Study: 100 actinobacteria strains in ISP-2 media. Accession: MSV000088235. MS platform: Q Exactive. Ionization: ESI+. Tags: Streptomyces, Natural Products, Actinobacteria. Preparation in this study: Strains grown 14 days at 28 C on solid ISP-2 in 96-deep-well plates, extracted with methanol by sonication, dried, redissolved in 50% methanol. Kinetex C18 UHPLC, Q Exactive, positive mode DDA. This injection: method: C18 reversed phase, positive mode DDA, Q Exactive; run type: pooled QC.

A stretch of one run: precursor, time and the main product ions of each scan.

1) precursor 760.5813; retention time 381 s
>33%: 386.3528	760.5833 | <8%: 121.1012	355.3105	369.3262	387.3563	460.3896	616.4686	742.5727	743.5762

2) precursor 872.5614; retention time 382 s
>33%: 828.5729	872.5623 | 8-33%: 386.3527	526.4361	688.4891	768.5515	829.5757 | <8%: 527.4393	628.4677	670.4783	689.4924	769.5549	786.5618	810.5620

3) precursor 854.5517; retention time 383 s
>33%: 810.5623 | 8-33%: 386.3528	526.4362	610.4575	670.4786	750.5411	811.5654	854.5516 | <8%: 369.3262	412.3683	527.4398	652.4685	671.4819	751.5446	768.5515

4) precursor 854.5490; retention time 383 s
>33%: 810.5623 | 8-33%: 386.3527	526.4362	610.4574	670.4786	750.5410	811.5654	854.5516 | <8%: 387.3560	412.3683	527.4396	652.4678	671.4821	751.5444

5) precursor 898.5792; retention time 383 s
>33%: 854.5883	898.5781 | 8-33%: 386.3528	552.4518	688.4892	794.5671	855.5915 | <8%: 553.4554	628.4684	670.4783	689.4921	795.5701	836.5776

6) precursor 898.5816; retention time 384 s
>33%: 854.5882	898.5780 | 8-33%: 386.3527	552.4517	688.4891	794.5673	855.5914 | <8%: 553.4551	670.4776	689.4923	795.5701	836.5768

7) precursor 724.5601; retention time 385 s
>33%: 386.3527	724.5620 | <8%: 369.3261	387.3561	706.5525

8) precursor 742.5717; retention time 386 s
>33%: 386.3527	742.5726 | <8%: 355.3107	369.3262	387.3560	460.3896	724.5618

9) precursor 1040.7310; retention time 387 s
>33%: 1022.7244	1040.7351 | 8-33%: 986.7038	1004.7139	1005.7163	1023.7276 | <8%: 386.3530	968.6899	987.7059

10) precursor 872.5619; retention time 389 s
>33%: 828.5727	872.5626 | 8-33%: 386.3527	526.4366	688.4891	768.5516	810.5616	829.5755 | <8%: 369.3259	527.4392	670.4771	689.4905	769.5510	786.5646

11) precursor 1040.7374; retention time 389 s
>33%: 1022.7245	1040.7351 | 8-33%: 986.7046	1004.7137	1005.7162	1023.7296 | <8%: 386.3529	760.5872	968.6903	987.7081

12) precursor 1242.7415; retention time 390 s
>33%: 1118.7444	1136.7552	1154.7684	1180.7465	1198.7552	1242.7445 | 8-33%: 386.3525	1076.7306	1094.7383	1100.7361	1119.7468	1137.7607	1144.7207	1155.7650	1162.7371	1163.7366	1181.7478	1199.7605	1224.7390	1225.7267 | <8%: 400.3688	760.5801	1058.7169	1062.7141	1063.7175	1082.7234	1138.7269	1198.6227

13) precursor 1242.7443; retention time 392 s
>33%: 1118.7444	1136.7556	1154.7670	1180.7451	1198.7568	1242.7462 | 8-33%: 386.3530	760.5781	1076.7345	1100.7366	1119.7474	1137.7612	1144.7230	1155.7708	1162.7356	1181.7457	1199.7590	1224.7302 | <8%: 369.3278	1058.7288	1062.7267	1082.7194	1094.7467	1101.7369	1138.7375	1156.7441	1163.7395	1225.7316

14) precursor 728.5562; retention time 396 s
>33%: 372.3371	728.5569 | <8%: 121.1010	355.3109	373.3406	386.3531	512.4205	710.5460	711.5495

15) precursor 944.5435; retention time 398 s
>33%: 372.3371	512.4211	796.5466	856.5676	900.5562	944.5474 | 8-33%: 355.3105	513.4228	656.4638	716.4839	717.4857	736.5223	760.4718	797.5490	840.5355	857.5708	901.5609 | <8%: 121.1011	123.0415	123.0804	163.1483	373.3412	398.3521	638.4512	698.4739	754.5336	814.5559	841.5389

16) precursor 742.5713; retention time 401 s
>33%: 386.3526	742.5724 | <8%: 355.3104	369.3262	387.3560	460.3891	724.5616

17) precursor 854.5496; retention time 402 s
>33%: 810.5621 | 8-33%: 386.3527	526.4363	610.4573	670.4787	750.5411	811.5655	854.5516 | <8%: 369.3259	387.3560	527.4398	652.4678	671.4823	751.5454	768.5504

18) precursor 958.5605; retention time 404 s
>33%: 386.3528	526.4364	810.5624	870.5832	914.5728 | 8-33%: 670.4794	730.4996	731.5032	811.5670	854.5524	871.5859	915.5753	958.5620 | <8%: 369.3265	387.3554	412.3693	527.4382	556.4461	671.4821	712.4887	750.5406	774.4895	828.5714	855.5529

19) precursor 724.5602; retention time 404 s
>33%: 386.3527	724.5619 | <8%: 101.0597	109.0647	109.1010	113.0597	115.0753	123.0803	197.0781	311.2580	387.3560	706.5568

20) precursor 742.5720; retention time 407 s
>33%: 386.3529	742.5727 | <8%: 121.1010	299.2575	369.3265	387.3563	460.3898	724.5608

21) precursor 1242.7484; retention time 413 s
>33%: 1136.7542	1154.7667	1180.7450	1198.7561	1242.7466 | 8-33%: 386.3513	1044.7056	1058.7228	1106.7043	1118.7429	1120.7164	1137.7544	1155.7719	1162.7379	1181.7395	1199.7605	1224.7333 | <8%: 369.3263	400.3681	760.5825	919.3049	1062.7183	1076.7324	1088.6959	1094.7441	1154.6511	1206.7260	1225.7333

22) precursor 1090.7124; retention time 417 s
>33%: 1046.7244	1090.7137 | 8-33%: 986.7037	1028.7144	1047.7268	1072.7052 | <8%: 1010.7028	1029.7130	1073.7091

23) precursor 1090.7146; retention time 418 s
>33%: 1046.7244	1090.7141 | 8-33%: 1028.7140	1047.7262	1072.7080 | <8%: 335.0735	369.3263	386.3535	986.7007	1010.7036	1029.7145	1073.7095

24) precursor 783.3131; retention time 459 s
>33%: 399.0510	445.0565 | 8-33%: 400.0541	427.0459	446.0594	783.3132 | <8%: 401.0668

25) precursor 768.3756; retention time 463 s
>33%: 399.0510	404.1030	445.0565	768.3751 | 8-33%: 325.2487	358.0977	405.1058	427.0455 | <8%: 100.0756	123.0415	123.0803	145.0969	171.0764	365.2794	386.0931	401.0667	443.0608

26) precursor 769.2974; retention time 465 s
>33%: 399.0511	445.0565 | 8-33%: 427.0460	446.0594	769.2977 | <8%: 145.0971	171.0763	325.2483	400.0542	401.0665

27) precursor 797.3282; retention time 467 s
>33%: 413.0667	459.0721 | 8-33%: 414.0697	441.0616	460.0750	797.3285 | <8%: 339.2635	537.4859

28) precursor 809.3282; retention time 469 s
>33%: 399.0509	445.0564 | 8-33%: 427.0459	446.0592	809.3286 | <8%: 400.0538	401.0661

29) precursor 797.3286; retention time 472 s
>33%: 387.0509	399.0509	433.0565	445.0564	797.3292 | 8-33%: 415.0462	427.0458	434.0593	446.0588 | <8%: 100.0756	123.0415	145.0971	365.2803	388.0539	400.0541	459.0732	537.4871

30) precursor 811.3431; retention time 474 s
>33%: 427.0822	473.0876 | 8-33%: 428.0850	455.0771	474.0906	551.5027	811.3430 | <8%: 429.0979	666.2701

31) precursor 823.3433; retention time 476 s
>33%: 413.0666	459.0721 | 8-33%: 441.0615	460.0754	823.3446 | <8%: 127.0864	414.0701	415.0814	563.5024

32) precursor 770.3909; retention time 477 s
>33%: 404.1031	770.3910 | 8-33%: 358.0975	405.1063 | <8%: 145.0970	367.2953	386.0927

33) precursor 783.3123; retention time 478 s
>33%: 399.0509	445.0562 | 8-33%: 427.0454	446.0590	783.3117 | <8%: 145.0970	171.0762	339.2641	400.0536	401.0672

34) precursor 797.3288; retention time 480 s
>33%: 385.0352	431.0408 | 8-33%: 413.0302	432.0436	797.3289 | <8%: 367.2955	386.0385	387.0508	426.0620	445.0560

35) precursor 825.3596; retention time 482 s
>33%: 441.0980	487.1035 | 8-33%: 442.1003	469.0932	488.1069	825.3602 | <8%: 339.2639	565.5164	680.2842

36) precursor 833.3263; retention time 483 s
>33%: 833.3265 | 8-33%: 389.2773	467.0386 | <8%: 283.0188	364.0117	371.2672	373.2825	374.2858	380.0308	390.2796	391.2921	405.0378	407.2882	423.0469	439.0436	450.0354	468.0417	743.3087

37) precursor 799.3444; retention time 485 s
>33%: 387.0511	433.0565 | 8-33%: 415.0458	434.0594	799.3444 | <8%: 145.0970	367.2954	388.0540

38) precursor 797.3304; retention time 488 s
>33%: 399.0511	445.0565 | 8-33%: 427.0459	446.0593	797.3285 | <8%: 145.0971	353.2795	400.0540	401.0669	404.1030

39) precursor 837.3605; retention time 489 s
>33%: 399.0511	445.0565 | 8-33%: 427.0461	446.0594	837.3589 | <8%: 400.0535	401.0665

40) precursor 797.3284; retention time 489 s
>33%: 399.0511	445.0567 | 8-33%: 427.0461	446.0595	797.3293 | <8%: 353.2798	400.0546	401.0667

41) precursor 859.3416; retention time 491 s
>33%: 859.3417 | 8-33%: 415.2928	446.0412	467.0384	492.0483 | <8%: 123.0415	123.0804	137.0571	181.0839	195.0990	211.0942	313.2722	324.9885	380.0305	397.2817	399.2981	404.0294	405.0384	416.2968	423.0483	433.3029	445.0384	447.0384	468.0427	474.0350	491.0438	493.0443	841.3359

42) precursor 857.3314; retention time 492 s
>33%: 445.0387	491.0444 | 8-33%: 473.0344	492.0468	857.3333 | <8%: 123.0415	367.2957	446.0432	447.0548	486.0659	579.5323	581.4172

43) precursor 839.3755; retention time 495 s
>33%: 427.0823	473.0879 | 8-33%: 428.0854	455.0772	474.0909	839.3756 | <8%: 429.0978

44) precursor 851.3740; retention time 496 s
>33%: 413.0666	459.0721 | 8-33%: 441.0614	460.0750	851.3754 | <8%: 414.0695	415.0818

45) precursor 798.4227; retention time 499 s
>33%: 404.1032	798.4223 | 8-33%: 358.0977	405.1062 | <8%: 100.0757	145.0971	386.0928	395.3270

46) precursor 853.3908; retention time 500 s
>33%: 441.0980	487.1035 | 8-33%: 469.0930	488.1067	593.5502	853.3912 | <8%: 442.1009

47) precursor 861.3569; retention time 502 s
>33%: 861.3577 | 8-33%: 417.3087	467.0385 | <8%: 123.0415	283.0187	324.9883	364.0121	399.2979	401.3136	405.0383	406.0462	418.3130	419.3241	422.0404	423.0491	435.3186	439.0428	450.0357	468.0417

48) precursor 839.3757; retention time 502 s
>33%: 399.0509	445.0564 | 8-33%: 427.0458	446.0592	839.3754 | <8%: 395.3266	400.0539	401.0669

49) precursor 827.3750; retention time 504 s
>33%: 387.0510	433.0565 | 8-33%: 415.0458	434.0593	827.3755 | <8%: 145.0970	388.0538	395.3266

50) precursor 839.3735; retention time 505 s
>33%: 399.0510	445.0565 | 8-33%: 427.0456	446.0580	839.3757 | <8%: 123.0417	163.0754	400.0544	401.0657	413.0660	428.0497	459.0710	579.5330

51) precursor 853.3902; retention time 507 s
>33%: 413.0663	459.0719 | 8-33%: 433.0562	441.0614	460.0749	853.3907 | <8%: 387.0510	414.0700	415.0821
